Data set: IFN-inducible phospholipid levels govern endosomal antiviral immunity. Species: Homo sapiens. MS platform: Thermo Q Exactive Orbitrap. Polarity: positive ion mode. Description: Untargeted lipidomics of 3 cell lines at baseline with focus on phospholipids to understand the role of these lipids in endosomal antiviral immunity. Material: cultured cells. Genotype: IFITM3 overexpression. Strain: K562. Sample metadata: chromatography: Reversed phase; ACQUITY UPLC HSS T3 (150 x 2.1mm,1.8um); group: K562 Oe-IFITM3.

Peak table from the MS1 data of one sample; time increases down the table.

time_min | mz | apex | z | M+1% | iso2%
4.95 | 301.1412 | 8.5e4 | 1 | 17 | -
4.95 | 191.0704 | 7.5e4 | 1 | 10 | -
4.95 | 440.3584 | 6.8e4 | - | - | -
4.95 | 480.3354 | 4.7e4 | 2 | 54 | -
4.95 | 167.0341 | 2.5e4 | - | - | -
4.95 | 366.2641 | 2.2e4 | - | - | -
4.95 | 268.2635 | 2.2e4 | - | - | -
4.95 | 223.0966 | 1.8e4 | - | - | -
4.95 | 429.3801 | 1.8e4 | - | - | -
4.95 | 190.0500 | 1.7e4 | - | - | -
4.95 | 337.2123 | 1.1e4 | - | - | -
4.95 | 442.3645 | 7.8e3 | - | - | -
4.95 | 380.2794 | 7.7e3 | - | - | -
4.95 | 129.1105 | 7.2e3 | - | - | -
4.95 | 246.2429 | 6.5e3 | - | - | -
4.95 | 155.1006 | 6.4e3 | - | - | -
4.95 | 153.0911 | 6.1e3 | - | - | -
4.95 | 204.1749 | 6.1e3 | - | - | -
4.97 | 610.3715 | 1.3e4 | - | - | -
4.97 | 300.2019 | 6.9e3 | - | - | -
4.98 | 898.6098 | 7.0e4 | 1 | 54 | 16
4.98 | 183.1825 | 2.0e4 | - | - | -
4.98 | 446.2372 | 6.7e3 | - | - | -
5.00 | 458.3220 | 4.2e4 | 2 | 56 | -
5.00 | 299.2583 | 1.1e4 | - | - | -
5.01 | 855.5869 | 6.4e4 | 1 | 32 | -
5.01 | 205.0861 | 5.8e4 | - | - | -
5.01 | 159.0418 | 3.2e4 | - | - | -
5.01 | 368.2924 | 3.1e4 | - | - | -
5.01 | 436.3088 | 2.9e4 | 2 | 48 | -
5.01 | 488.3585 | 2.6e4 | - | - | -
5.01 | 354.2767 | 2.6e4 | - | - | -
5.01 | 412.3210 | 2.0e4 | - | - | -
5.01 | 211.1095 | 1.6e4 | - | - | -
5.01 | 325.2254 | 1.2e4 | - | - | -
5.01 | 213.1488 | 7.7e3 | - | - | -
5.03 | 478.3220 | 9.5e4 | 1 | 36 | -
5.03 | 399.2508 | 6.8e4 | 1 | 20 | -
5.03 | 457.3038 | 4.0e4 | - | - | -
5.03 | 486.3558 | 2.9e4 | - | - | -
